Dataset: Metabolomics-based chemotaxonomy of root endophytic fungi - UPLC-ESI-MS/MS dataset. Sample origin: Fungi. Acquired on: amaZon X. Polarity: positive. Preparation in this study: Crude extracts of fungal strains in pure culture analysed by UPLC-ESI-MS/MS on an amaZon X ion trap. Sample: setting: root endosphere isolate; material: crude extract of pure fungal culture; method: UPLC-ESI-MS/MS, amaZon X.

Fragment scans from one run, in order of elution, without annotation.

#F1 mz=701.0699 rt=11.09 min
282.176 4
646.539 4
664.596 11
682.628 100
683.622 53
684.669 12

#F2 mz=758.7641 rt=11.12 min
295.960 34
416.055 41
449.002 79
462.273 36
501.432 27
597.397 27
678.153 100
721.713 32
739.426 45
739.628 36

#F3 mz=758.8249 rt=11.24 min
443.168 21
547.243 100
550.961 21
559.241 19
596.272 31
615.740 22
711.615 24
739.398 35
739.566 20
743.403 36

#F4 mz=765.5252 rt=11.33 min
569.168 100
570.184 50
577.655 40
682.298 30
689.679 36
714.538 40
721.397 32
736.772 28
746.191 64
748.616 37

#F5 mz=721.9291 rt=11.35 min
268.084 34
364.741 35
454.127 67
525.092 44
526.197 100
638.043 41
640.183 38
681.491 37
702.519 43
704.552 35

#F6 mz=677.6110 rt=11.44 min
227.022 48
335.054 46
336.020 53
382.022 44
394.974 100
397.241 42
449.148 50
579.001 70
616.491 47
660.679 62

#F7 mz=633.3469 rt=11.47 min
334.928 100
353.148 38
402.928 61
436.944 40
549.116 37
608.084 38
613.283 57
613.436 48
614.354 33
616.901 50

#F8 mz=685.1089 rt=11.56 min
282.180 5
648.567 10
649.621 3
666.649 100
666.858 10
667.609 50
668.629 12

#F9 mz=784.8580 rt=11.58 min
465.070 76
501.112 88
501.273 62
504.210 73
527.202 88
530.193 95
720.179 58
722.637 100
738.129 57
767.305 55

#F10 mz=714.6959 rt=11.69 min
309.948 3
433.081 10
434.059 3
640.358 45
641.363 19
695.615 6
696.357 100
697.334 35

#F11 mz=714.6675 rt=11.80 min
433.061 44
433.988 28
557.266 14
632.217 21
640.408 42
641.310 17
695.464 23
696.011 18
696.364 100
697.411 24

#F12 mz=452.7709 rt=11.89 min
151.178 7
172.176 11
173.147 6
184.231 12
310.132 17
312.226 100
313.100 12

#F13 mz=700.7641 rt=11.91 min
282.136 3
647.577 4
664.606 16
665.643 7
682.625 100
683.626 43
684.602 7

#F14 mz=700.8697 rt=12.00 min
282.130 4
646.531 3
664.521 11
665.594 8
682.610 100
683.589 43
684.532 7

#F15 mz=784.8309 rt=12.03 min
392.242 21
504.195 16
527.259 23
594.366 17
599.460 15
655.522 17
700.897 16
722.480 100
766.416 39
767.241 15

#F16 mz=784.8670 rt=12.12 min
471.106 18
502.058 14
503.188 12
527.202 43
529.173 16
613.515 13
702.988 16
722.465 100
767.079 17
768.475 13

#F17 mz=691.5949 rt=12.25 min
324.029 17
478.959 16
549.383 25
550.380 16
551.386 100
571.334 11
644.693 12
648.397 13
658.618 13
660.390 23

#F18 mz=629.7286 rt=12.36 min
317.033 37
319.115 15
333.045 36
335.032 100
336.037 17
478.078 17
479.090 32
529.211 31
530.216 17
611.297 32

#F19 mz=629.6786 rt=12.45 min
317.069 27
318.018 7
333.036 7
335.052 100
336.063 14
489.141 5
517.079 4
529.266 21
530.193 5
611.420 14

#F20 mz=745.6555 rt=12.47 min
355.000 7
463.055 100
464.089 28
465.054 8
489.184 23
490.169 15
573.359 11
631.360 5
632.425 5
727.453 6

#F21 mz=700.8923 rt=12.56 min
282.207 4
646.681 4
664.625 20
665.661 6
682.588 100
683.604 42
684.638 9

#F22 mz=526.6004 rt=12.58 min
170.864 6
270.141 100
283.122 73
299.241 8
327.304 8
329.022 11
352.960 11
366.991 22
455.335 16
509.428 23

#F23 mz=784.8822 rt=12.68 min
223.116 34
444.022 33
471.538 44
501.147 58
503.210 32
527.143 33
527.479 34
700.992 46
722.526 100
740.399 41

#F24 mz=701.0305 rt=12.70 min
664.612 13
665.610 7
682.608 100
683.606 41
684.549 6

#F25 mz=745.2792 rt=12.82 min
387.093 14
463.061 100
464.141 40
489.206 24
566.186 33
566.620 22
567.281 22
602.357 12
725.493 8
727.474 22

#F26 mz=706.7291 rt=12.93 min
280.928 79
391.162 90
409.022 59
438.928 37
509.335 41
532.182 58
564.380 100
607.391 75
616.335 40
622.394 36

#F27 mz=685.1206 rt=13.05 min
282.173 4
648.586 10
649.662 5
666.640 100
667.597 46
668.632 13

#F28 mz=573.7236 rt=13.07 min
312.178 31
398.116 30
403.085 31
457.180 26
459.117 26
473.176 26
492.868 28
512.428 41
555.370 60
557.426 100

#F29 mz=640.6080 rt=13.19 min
254.209 12
283.172 100
284.205 38
311.034 23
396.928 16
440.990 19
541.335 15
558.178 11
595.150 13
621.612 17

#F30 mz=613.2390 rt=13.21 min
311.126 16
317.058 100
318.163 34
335.036 28
511.203 16
512.214 18
530.077 15
593.359 21
594.237 18
595.418 18

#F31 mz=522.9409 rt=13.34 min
269.868 12
270.166 97
271.154 15
298.233 100
299.309 22
300.213 5
383.145 7
501.864 6
504.835 6
505.152 6

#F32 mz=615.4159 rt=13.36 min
234.975 19
316.947 24
318.058 18
319.024 20
330.978 12
333.052 12
335.025 100
336.020 23
597.351 34
598.323 12

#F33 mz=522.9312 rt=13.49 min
240.052 8
270.227 51
271.168 29
298.166 100
299.241 21
301.179 16

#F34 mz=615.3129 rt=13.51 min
319.071 100
326.241 32
330.975 65
417.865 24
445.085 35
447.084 45
532.928 31
596.334 33
598.288 30
613.365 30

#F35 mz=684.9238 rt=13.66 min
282.132 4
648.627 10
649.489 6
666.623 100
667.602 44
668.602 9

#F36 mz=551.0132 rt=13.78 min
269.240 6
296.279 8
298.178 100
299.292 15
328.309 8
436.993 6
450.171 9
469.272 8
492.147 8
534.985 11

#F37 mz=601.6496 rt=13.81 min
245.147 36
265.022 38
318.022 49
430.397 57
434.993 43
456.240 38
502.209 100
520.179 68
535.217 64
583.319 61

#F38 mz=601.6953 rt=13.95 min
194.959 44
286.959 42
297.116 100
464.553 68
501.178 59
545.366 89
556.460 67
564.522 40
567.429 65
583.396 70

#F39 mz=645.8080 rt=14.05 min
230.990 55
234.956 59
269.178 45
301.115 40
505.178 100
563.275 38
564.147 47
601.209 55
610.272 43
627.084 37

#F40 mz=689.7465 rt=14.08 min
331.897 74
489.209 50
539.084 36
546.303 62
589.647 33
607.350 100
608.553 46
609.445 40
653.411 69
672.273 74

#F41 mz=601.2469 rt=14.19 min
245.048 15
266.928 18
268.991 36
312.115 100
386.928 64
420.049 13
431.173 11
521.303 92
584.522 87
599.302 29

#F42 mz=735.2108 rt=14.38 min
385.149 11
501.160 95
502.112 35
503.211 9
517.203 9
519.205 66
520.188 25
653.296 100
654.311 65
655.383 11

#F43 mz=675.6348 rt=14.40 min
388.951 100
418.912 51
419.116 22
447.209 18
523.210 17
541.273 32
599.334 21
656.428 23
657.420 25
659.587 16

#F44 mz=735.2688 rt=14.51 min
270.912 23
455.179 23
484.147 24
501.198 23
502.136 24
654.020 56
663.242 19
682.902 24
689.303 17
733.452 100

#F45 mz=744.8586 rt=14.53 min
551.158 4
607.313 23
608.329 14
609.344 4
663.416 100
664.356 54
665.361 10

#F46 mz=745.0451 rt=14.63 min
607.285 13
608.227 7
609.405 3
663.376 100
664.362 48
665.402 16
666.387 3

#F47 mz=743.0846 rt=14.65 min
607.306 16
608.358 6
663.351 100
664.348 44

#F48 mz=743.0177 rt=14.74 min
607.334 11
608.257 5
663.397 100
664.006 3
664.364 34
665.355 7

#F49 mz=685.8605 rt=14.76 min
349.024 41
530.245 42
566.147 44
631.240 36
639.272 27
658.272 27
666.434 34
666.704 100
667.419 73
667.641 82

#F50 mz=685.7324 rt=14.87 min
377.053 83
427.119 39
441.241 55
517.054 53
558.246 92
602.180 100
605.208 29
642.365 26
666.436 56
668.616 98

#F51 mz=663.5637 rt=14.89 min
227.173 11
495.050 12
495.211 7
496.024 21
497.211 7
551.250 50
552.118 16
606.961 12
607.327 100
608.224 8

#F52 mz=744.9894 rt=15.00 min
608.266 11
609.459 5
615.397 3
661.334 5
663.230 9
663.516 7
664.369 100
664.904 6
665.422 16
726.553 5

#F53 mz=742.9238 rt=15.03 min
607.302 17
608.259 13
663.381 100
664.008 4
664.335 41
665.363 7

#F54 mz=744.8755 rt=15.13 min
385.991 4
489.226 4
503.053 4
596.303 4
607.418 7
655.522 5
663.298 5
664.393 100
665.428 15
667.310 11

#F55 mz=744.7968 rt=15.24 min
317.022 12
489.116 18
516.147 12
607.147 15
609.230 13
660.997 11
662.492 15
663.233 13
664.423 100
665.453 26

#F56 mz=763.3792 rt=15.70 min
561.126 4
681.384 100
682.342 51
683.360 12
684.344 4

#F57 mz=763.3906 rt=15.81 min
279.916 5
376.868 7
562.174 18
664.246 6
681.378 26
682.060 28
682.327 100
683.314 28
683.870 6
684.455 5

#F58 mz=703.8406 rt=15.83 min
350.044 55
414.990 35
455.053 61
476.085 39
503.252 42
563.184 34
563.467 24
569.216 100
570.222 32
623.522 23

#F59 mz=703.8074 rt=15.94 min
263.053 42
350.053 40
384.834 67
502.835 38
503.204 100
621.491 50
622.950 83
644.585 39
649.397 40
665.429 60

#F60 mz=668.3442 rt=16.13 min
586.335 36
587.315 100
588.326 18
589.343 4

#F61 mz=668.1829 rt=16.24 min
585.397 4
586.385 46
587.297 100
587.760 6
588.281 27
589.304 5
592.053 9
613.209 5
623.223 8
666.551 11

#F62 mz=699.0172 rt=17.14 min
662.625 11
663.606 12
680.609 100
681.631 37
682.257 4
682.596 19

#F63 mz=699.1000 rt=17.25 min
280.142 5
599.320 3
632.354 4
662.514 12
680.582 100
681.645 41
682.657 12
